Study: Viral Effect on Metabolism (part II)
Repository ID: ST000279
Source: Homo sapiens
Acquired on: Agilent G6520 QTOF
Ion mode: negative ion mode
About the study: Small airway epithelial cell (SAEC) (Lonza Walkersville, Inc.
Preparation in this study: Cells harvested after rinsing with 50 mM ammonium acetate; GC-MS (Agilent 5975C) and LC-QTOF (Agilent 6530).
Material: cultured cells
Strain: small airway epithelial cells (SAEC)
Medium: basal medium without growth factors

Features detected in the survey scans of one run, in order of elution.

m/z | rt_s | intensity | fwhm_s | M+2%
152.883 | 566 | 2.5e3 | 51 | -
492.905 | 566 | 1.8e3 | 50 | -
211.069 | 566 | 1.6e3 | 50 | -
276.050 | 566 | 1.2e3 | 42 | -
645.029 | 566 | 1.1e3 | 9 | -
957.969 | 567 | 3.4e3 | 103 | -
474.115 | 567 | 1.2e3 | 10 | -
233.056 | 567 | 1.2e3 | 29 | -
457.151 | 568 | 1.6e3 | 50 | -
881.024 | 568 | 1.4e3 | 87 | -
187.992 | 568 | 1.4e3 | 48 | -
391.127 | 568 | 1.3e3 | 20 | -
1108.999 | 569 | 2.5e3 | 61 | -
695.025 | 569 | 1.6e3 | 48 | -
447.179 | 569 | 1.6e3 | 58 | -
847.156 | 569 | 1.3e3 | 65 | -
316.061 | 569 | 1.1e3 | 20 | -
731.236 | 570 | 1.6e3 | 68 | -
456.197 | 570 | 1.4e3 | 26 | -
550.865 | 570 | 1.2e3 | 7 | -
650.302 | 571 | 1.4e3 | 90 | -
491.145 | 571 | 1.2e3 | 70 | -
119.135 | 571 | 1.2e3 | 131 | -
185.993 | 572 | 3.4e3 | 55 | -
585.077 | 572 | 1.5e3 | 46 | -
210.843 | 572 | 1.2e3 | 24 | -
330.977 | 572 | 1.1e3 | 19 | -
160.841 | 573 | 3.7e3 | 90 | -
214.044 | 573 | 2.6e3 | 10 | -
529.118 | 573 | 1.7e3 | 32 | -
492.902 | 573 | 1.5e3 | 6 | -
644.798 | 574 | 2.2e3 | 44 | -
789.196 | 574 | 1.4e3 | 65 | -
706.992 | 574 | 1.3e3 | 196 | -
729.240 | 575 | 2.6e3 | 65 | -
412.203 | 576 | 1.2e3 | 36 | -
164.835 | 576 | 1.2e3 | 60 | -
848.917 | 577 | 3.6e3 | 50 | -
174.106 | 577 | 2.0e3 | 63 | -
637.067 | 577 | 1.5e3 | 19 | -
262.061 | 577 | 1.3e3 | 22 | -
1007.057 | 577 | 1.2e3 | 73 | -
734.998 | 578 | 2.5e3 | 58 | -
787.199 | 578 | 1.6e3 | 61 | -
833.182 | 578 | 1.3e3 | 80 | -
586.838 | 579 | 3.6e3 | 48 | -
162.839 | 579 | 3.1e3 | 92 | -
270.797 | 579 | 2.3e3 | 48 | -
844.927 | 579 | 2.2e3 | 58 | -
266.803 | 579 | 2.0e3 | 47 | -
492.909 | 579 | 1.9e3 | 6 | -
529.114 | 579 | 1.9e3 | 9 | -
313.020 | 579 | 1.9e3 | 36 | -
473.922 | 579 | 1.2e3 | 29 | -
706.749 | 579 | 1.2e3 | 31 | -
353.178 | 579 | 1.1e3 | 11 | -
209.077 | 580 | 3.1e3 | 46 | -
904.879 | 580 | 2.6e3 | 50 | -
850.914 | 580 | 1.8e3 | 58 | -
1105.004 | 580 | 1.5e3 | 55 | -
378.983 | 580 | 1.2e3 | 60 | -
937.120 | 580 | 1.2e3 | 70 | -
526.882 | 581 | 3.9e3 | 52 | -
356.007 | 581 | 3.6e3 | 75 | -
584.841 | 581 | 1.8e3 | 45 | -
1110.996 | 581 | 1.4e3 | 60 | -
648.792 | 581 | 1.4e3 | 46 | -
746.976 | 581 | 1.3e3 | 75 | -
129.088 | 581 | 1.1e3 | 22 | -
268.800 | 582 | 3.1e3 | 48 | -
1166.957 | 582 | 2.5e3 | 56 | -
195.811 | 582 | 2.5e3 | 99 | -
486.896 | 582 | 1.6e3 | 62 | -
426.940 | 582 | 1.4e3 | 30 | -
1047.045 | 583 | 2.6e3 | 65 | -
906.876 | 583 | 2.5e3 | 48 | -
792.956 | 583 | 2.1e3 | 57 | -
786.964 | 584 | 3.9e3 | 63 | -
646.794 | 584 | 2.1e3 | 47 | -
704.753 | 584 | 1.6e3 | 44 | -
416.964 | 584 | 1.5e3 | 59 | -
676.044 | 585 | 2.0e3 | 70 | -
966.832 | 585 | 1.6e3 | 49 | -
370.979 | 585 | 1.3e3 | 84 | -
388.822 | 585 | 1.2e3 | 56 | -
1052.042 | 585 | 1.2e3 | 72 | -
118.970 | 586 | 2.9e3 | 78 | -
474.919 | 586 | 2.7e3 | 54 | -
992.087 | 586 | 2.2e3 | 76 | -
146.048 | 586 | 2.0e3 | 25 | -
309.080 | 586 | 1.6e3 | 36 | -
995.078 | 586 | 1.5e3 | 74 | -
702.756 | 586 | 1.3e3 | 43 | -
846.920 | 587 | 3.9e3 | 58 | -
588.836 | 587 | 3.3e3 | 47 | -
141.125 | 587 | 1.2e3 | 20 | -
289.074 | 587 | 1.2e3 | 24 | -
487.278 | 587 | 1.1e3 | 57 | -
318.041 | 588 | 1.8e3 | 11 | -
532.876 | 588 | 1.7e3 | 47 | -
